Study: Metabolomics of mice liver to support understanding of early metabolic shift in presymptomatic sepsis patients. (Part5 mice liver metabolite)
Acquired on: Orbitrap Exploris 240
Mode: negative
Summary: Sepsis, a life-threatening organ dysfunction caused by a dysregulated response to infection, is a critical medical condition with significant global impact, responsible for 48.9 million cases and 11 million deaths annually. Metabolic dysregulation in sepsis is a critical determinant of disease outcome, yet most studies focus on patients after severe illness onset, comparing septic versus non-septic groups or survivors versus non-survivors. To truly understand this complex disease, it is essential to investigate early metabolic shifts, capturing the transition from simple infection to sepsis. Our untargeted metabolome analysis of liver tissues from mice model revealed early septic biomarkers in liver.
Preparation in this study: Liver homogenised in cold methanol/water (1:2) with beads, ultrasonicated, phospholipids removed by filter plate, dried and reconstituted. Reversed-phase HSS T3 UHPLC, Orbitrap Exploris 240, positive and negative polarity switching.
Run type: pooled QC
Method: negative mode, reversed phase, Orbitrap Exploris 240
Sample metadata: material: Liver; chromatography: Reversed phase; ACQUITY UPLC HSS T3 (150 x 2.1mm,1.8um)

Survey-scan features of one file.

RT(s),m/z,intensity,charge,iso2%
5,347.832,8.4e4,-,-
5,122.894,5.7e4,-,-
5,228.846,4.2e4,-,-
6,129.867,1.0e5,-,-
6,349.829,7.3e4,-,-
6,165.844,4.0e4,-,-
7,169.925,1.1e5,-,-
7,219.863,1.2e5,-,-
7,195.811,4.1e4,-,-
8,213.915,2.2e5,-,-
8,187.874,1.2e5,-,-
8,123.878,8.3e4,-,-
9,148.879,7.2e4,-,-
9,219.952,6.2e4,-,-
9,133.907,1.2e5,-,-
9,91.912,9.4e4,-,-
9,234.924,6.6e4,-,-
9,222.950,5.0e4,-,-
10,143.935,1.4e5,-,-
11,654.720,6.8e4,1,-
11,142.897,4.6e4,-,-
11,108.989,4.3e4,-,-
12,656.715,2.6e5,1,13
12,188.933,8.8e4,-,-
12,335.862,6.8e4,-,-
12,188.942,6.7e4,-,-
12,184.957,6.7e4,-,-
12,280.869,5.6e4,-,-
12,92.920,5.1e4,-,-
12,321.872,5.1e4,-,-
12,509.798,4.4e4,-,-
12,339.838,4.3e4,-,-
12,511.793,2.4e5,1,-
12,348.859,2.3e5,-,-
12,494.790,1.5e5,1,47
12,349.868,1.2e5,-,-
12,274.859,9.8e4,1,-
12,453.786,9.4e4,1,-
12,145.941,8.5e4,-,-
12,362.875,8.4e4,1,-
12,121.913,8.3e4,-,-
12,232.931,8.3e4,-,-
12,210.885,8.1e4,-,-
12,207.919,6.5e4,-,-
12,316.870,5.3e4,-,-
12,305.870,4.7e4,-,-
12,340.855,4.1e4,-,-
12,492.795,4.1e4,-,-
13,465.787,2.3e5,1,-
13,307.856,2.3e5,-,-
13,308.864,1.7e5,-,-
13,144.943,1.5e5,-,-
13,554.720,9.9e4,-,-
13,611.717,9.7e4,1,-
13,182.897,9.4e4,-,-
13,482.790,9.2e4,1,57
13,330.887,8.3e4,-,-
13,298.835,7.2e4,-,-
13,408.789,6.6e4,-,-
13,556.719,6.5e4,-,-
13,153.900,6.3e4,-,-
13,100.904,5.5e4,-,-
13,100.953,5.2e4,-,-
13,599.718,4.1e4,-,-
14,136.910,2.3e5,-,-
14,326.830,2.2e5,1,-
14,344.866,2.2e5,1,29
14,100.905,1.5e5,-,-
14,102.934,1.0e5,-,-
14,334.864,7.1e4,-,-
14,138.907,6.9e4,-,-
14,262.858,6.7e4,-,-
14,263.866,5.6e4,-,-
14,252.830,5.5e4,-,-
14,147.939,5.4e4,-,-
14,270.866,5.3e4,-,-
14,163.929,4.9e4,-,-
14,203.906,4.6e4,-,-
14,161.885,4.6e4,-,-
14,316.801,4.5e4,-,-
14,172.938,4.1e4,-,-
14,498.785,6.9e4,-,-
14,197.890,6.9e4,-,-
14,148.919,6.2e4,-,-
14,342.871,4.5e4,-,-
14,209.927,4.5e4,-,-
15,142.947,5.2e4,-,-
15,459.799,3.9e4,-,-
16,138.860,9.4e4,-,-
16,328.827,7.2e4,-,-
16,232.764,1.8e5,-,-
16,230.766,1.1e5,-,-
16,212.882,5.5e4,-,-
16,236.759,5.0e4,-,-
17,461.795,1.2e5,1,-
17,197.940,1.1e5,-,-
17,146.931,5.2e4,-,-
18,154.947,1.4e5,-,-
18,234.761,1.4e5,-,-
18,334.838,1.2e5,1,-
18,416.797,9.7e4,1,-
18,255.770,4.3e4,-,-
19,200.933,6.9e4,-,-
19,199.936,6.6e4,-,-
19,178.880,7.5e4,-,-
20,159.869,1.3e5,-,-
20,418.796,4.2e4,-,-
21,196.941,1.1e5,-,-
21,336.835,4.4e4,-,-
25,170.941,2.9e5,-,-
27,315.864,9.7e4,-,-
29,68.996,2.5e5,-,-
29,122.894,4.9e4,-,-
30,463.794,1.1e5,-,-
34,145.881,7.8e4,-,-
34,226.901,6.4e4,-,-
38,116.928,1.9e5,-,-
40,68.996,2.7e5,-,-
43,199.899,2.3e5,-,-
43,116.928,2.3e5,-,-
43,223.902,1.4e5,-,-
43,102.934,9.3e4,-,-
43,226.900,7.9e4,-,-
43,151.897,4.1e4,-,-
43,455.759,3.9e4,-,-
44,187.874,2.1e5,-,-
44,189.871,1.5e5,-,-
44,213.873,1.1e5,-,-
44,141.912,5.8e4,-,-
44,85.947,4.6e4,-,-
45,163.847,1.8e5,-,-
45,242.887,6.5e4,-,-
45,148.879,9.4e4,-,-
45,165.844,6.1e4,-,-
46,195.907,4.1e4,-,-
48,153.913,1.9e5,-,-
48,219.863,1.9e5,-,-
48,123.878,9.3e4,-,-
48,283.856,5.0e4,-,-
48,500.784,4.5e4,-,-
48,216.871,4.0e4,-,-
49,133.907,1.2e5,-,-
49,275.918,7.9e4,-,-
49,169.907,7.6e4,-,-
50,143.884,1.0e5,-,-
50,173.926,6.8e4,-,-
50,240.872,4.7e4,-,-
50,157.863,4.0e4,-,-
50,209.834,1.5e5,-,-
50,228.846,5.2e4,-,-
51,155.910,7.3e4,-,-
51,210.879,5.9e4,-,-
51,216.870,4.0e4,-,-
52,238.875,1.2e5,-,-
52,236.930,1.1e5,-,-
52,309.856,4.2e4,-,-
52,126.874,4.0e4,-,-
53,161.850,1.7e5,-,-
53,293.885,9.9e4,-,-
53,248.904,9.2e4,-,-
53,252.916,8.3e4,-,-
53,352.853,7.8e4,-,-
53,265.890,6.7e4,-,-
53,171.879,4.9e4,-,-
53,123.902,1.7e5,-,-
55,170.871,1.6e5,-,-
55,126.881,1.4e5,-,-
55,172.868,9.1e4,-,-
55,210.885,6.0e4,-,-
55,197.890,5.6e4,-,-
55,189.858,5.4e4,-,-
55,153.900,5.4e4,-,-
55,246.965,5.1e4,-,-
55,248.887,5.0e4,-,-
55,207.919,4.1e4,-,-
55,215.926,4.0e4,-,-
55,128.878,1.0e5,-,-
55,164.836,7.3e4,-,-
55,183.848,5.4e4,-,-
57,160.842,2.2e5,-,-
57,162.839,2.1e5,-,-
57,221.842,1.2e5,-,-
57,195.811,5.6e4,-,-
57,328.828,4.1e4,-,-
57,187.861,7.0e4,-,-
57,193.877,4.2e4,-,-
57,185.845,4.0e4,-,-
58,219.845,1.7e5,-,-
58,197.808,6.6e4,-,-
58,265.851,4.3e4,-,-
59,257.819,5.3e4,-,-
59,255.822,4.6e4,-,-
60,233.931,1.6e5,-,-
60,294.880,1.4e5,1,46
60,303.913,7.8e4,-,-
60,262.930,5.3e4,-,-
60,317.886,5.0e4,-,-
60,312.917,4.1e4,-,-
61,163.941,2.9e5,-,-
61,402.917,2.5e5,1,-
61,179.936,2.1e5,-,-
61,386.939,1.5e5,-,-
61,418.892,1.3e5,1,43
61,276.876,1.3e5,1,52
61,289.949,1.2e5,1,-
61,320.886,1.2e5,-,-
61,275.906,1.1e5,-,-
61,434.867,1.0e5,1,34
61,327.877,9.4e4,-,-
61,144.904,9.2e4,-,-
61,274.879,9.1e4,-,-
61,154.933,8.4e4,-,-
61,110.943,8.4e4,-,-
61,178.949,7.8e4,-,-
61,138.869,7.5e4,-,-
61,548.849,6.8e4,-,-
61,340.946,6.0e4,-,-
61,190.891,5.9e4,-,-
61,102.989,5.4e4,-,-
61,100.914,5.4e4,-,-
61,112.940,5.1e4,-,-
61,102.911,4.9e4,-,-
61,161.926,4.9e4,-,-
61,140.868,4.9e4,-,-
61,156.930,4.5e4,-,-
61,260.919,4.0e4,-,-
61,149.937,4.0e4,-,-
61,365.884,3.9e4,-,-
61,270.910,3.9e4,-,-
62,136.872,2.4e5,-,-
62,134.875,2.2e5,-,-
62,180.862,1.4e5,-,-
62,178.865,9.3e4,-,-
62,182.860,6.5e4,-,-
62,205.936,5.8e4,-,-
62,117.936,5.4e4,-,-
62,172.830,2.6e5,1,39
62,168.836,2.5e5,-,-
62,116.929,2.3e5,-,-
62,129.936,1.6e5,-,-
62,173.926,8.1e4,-,-
62,220.909,7.5e4,-,-
62,103.920,6.8e4,-,-
62,85.947,5.4e4,-,-
62,193.839,5.3e4,-,-
63,100.934,1.4e5,-,-
63,343.994,7.3e4,-,-
63,152.978,4.7e4,-,-
64,131.083,1.6e5,-,-
64,291.029,7.8e4,-,-
65,121.913,3.1e5,-,-
65,145.098,3.1e5,-,-
65,258.916,8.9e4,-,-
65,232.130,7.9e4,-,-
65,192.929,6.6e4,-,-
65,176.936,1.8e5,-,-
65,198.918,1.2e5,-,-
65,194.947,1.0e5,-,-
65,196.894,8.4e4,-,-
66,140.012,2.3e5,-,-
66,258.038,6.9e4,-,-
67,289.033,2.3e5,-,-
67,216.135,1.8e5,-,-
67,225.062,1.9e5,-,-
67,177.845,1.4e5,-,-
67,201.071,1.3e5,-,-
67,136.910,1.2e5,-,-
67,203.087,8.5e4,-,-
67,219.081,7.0e4,-,-
68,131.046,2.9e5,-,-
68,215.868,2.6e5,-,-
68,269.938,2.3e5,-,-
68,217.866,1.2e5,-,-
68,254.034,1.1e5,-,-
68,223.932,1.0e5,-,-
68,88.040,9.0e4,-,-
68,191.995,8.3e4,-,-
69,307.073,1.9e5,-,-
69,125.007,1.0e5,-,-
69,210.910,1.0e5,-,-
69,138.860,1.0e5,-,-
69,122.976,5.6e4,-,-
69,103.004,2.7e5,-,-
69,129.936,2.7e5,-,-
69,96.960,2.5e5,-,-
69,191.067,2.4e5,-,-
69,209.030,1.6e5,-,-
69,205.035,1.5e5,-,-
69,310.941,1.3e5,-,-
69,85.947,1.2e5,-,-
69,183.849,1.0e5,-,-
69,144.952,8.7e4,-,-
69,203.937,7.1e4,-,-
69,142.937,6.5e4,-,-
69,272.958,5.5e4,-,-
70,218.078,2.0e5,-,-
70,221.903,1.9e5,-,-
70,177.913,1.6e5,-,-
70,108.012,1.5e5,-,-
70,223.900,5.9e4,-,-
70,221.926,5.0e4,-,-
70,170.871,4.5e4,-,-
71,161.057,2.4e5,-,-
71,289.974,1.6e5,-,-
71,299.919,1.3e5,-,-
71,201.052,1.2e5,-,-
71,274.141,1.1e5,-,-
71,189.858,1.0e5,-,-
71,174.829,7.4e4,-,-
71,285.990,1.1e5,-,-
71,244.986,8.9e4,-,-
71,159.030,6.7e4,-,-
71,135.902,5.3e4,-,-
72,74.025,2.6e5,-,-
72,558.065,2.4e5,1,-
72,101.024,2.2e5,-,-
72,163.025,1.7e5,-,-
72,258.979,1.2e5,-,-
73,325.126,2.7e5,-,-
73,131.083,9.9e4,-,-
73,91.004,7.3e4,-,-
73,131.035,2.7e5,-,-
73,242.080,2.5e5,-,-
73,75.009,2.5e5,-,-
73,347.018,2.0e5,-,-
73,246.073,1.9e5,-,-
73,346.011,1.9e5,-,-
73,211.001,1.6e5,-,-
73,171.041,1.6e5,-,-
73,264.041,9.8e4,-,-
73,362.875,8.5e4,-,-
73,235.942,8.4e4,-,-
73,73.029,7.0e4,-,-
73,182.066,6.1e4,-,-
73,158.939,4.5e4,-,-
74,555.155,3.1e5,-,-
74,300.040,2.8e5,-,-
74,546.173,2.6e5,-,-
74,412.031,2.6e5,-,-
74,149.046,2.5e5,-,-
74,245.971,2.4e5,-,-
74,87.009,2.4e5,-,-
74,323.979,2.2e5,1,-
74,273.979,2.0e5,-,-
74,275.044,1.8e5,-,-
74,203.082,1.8e5,-,-
74,379.021,1.8e5,-,-
74,85.030,1.6e5,-,-
74,370.026,1.6e5,-,-
74,259.105,1.6e5,-,-
74,205.053,1.6e5,-,-
74,135.030,1.5e5,-,-
74,277.033,1.5e5,-,-
74,424.032,1.5e5,-,-
74,181.072,1.3e5,-,-
74,167.952,1.3e5,-,-
74,370.114,1.2e5,-,-
74,228.799,1.1e5,-,-
74,99.009,7.6e4,-,-
74,267.030,7.5e4,-,-
74,343.995,7.0e4,-,-
74,323.079,6.8e4,-,-
74,220.040,6.8e4,-,-
74,286.989,5.9e4,-,-
74,203.074,5.9e4,-,-
74,261.979,5.6e4,-,-
74,83.014,5.2e4,-,-
74,314.984,4.6e4,-,-
75,277.973,2.3e5,-,-
75,339.838,1.8e5,-,-
75,403.036,1.4e5,-,-
75,218.043,1.1e5,-,-
75,217.048,9.8e4,-,-
75,341.835,6.9e4,-,-
75,304.071,4.7e4,-,-
75,139.985,3.0e5,-,-
75,242.052,1.3e5,-,-
75,249.020,1.3e5,-,-
75,295.025,1.2e5,-,-
75,275.054,1.0e5,-,-
75,168.836,8.4e4,-,-
75,260.136,7.2e4,-,-
75,229.047,7.2e4,-,-
75,383.078,5.1e4,-,-
76,247.041,2.4e5,-,-
76,339.110,1.8e5,-,-
76,397.116,1.7e5,-,-
76,151.061,1.6e5,-,-
76,162.983,1.6e5,-,-
76,120.013,7.9e4,-,-
76,247.058,6.9e4,-,-
76,247.810,5.7e4,-,-
76,338.114,5.2e4,-,-
76,197.067,4.0e4,-,-
77,323.060,3.0e5,1,-
77,260.089,1.8e5,-,-
77,194.103,1.8e5,-,-
77,308.099,1.5e5,1,-
77,178.881,8.5e4,-,-
77,230.126,5.1e4,-,-
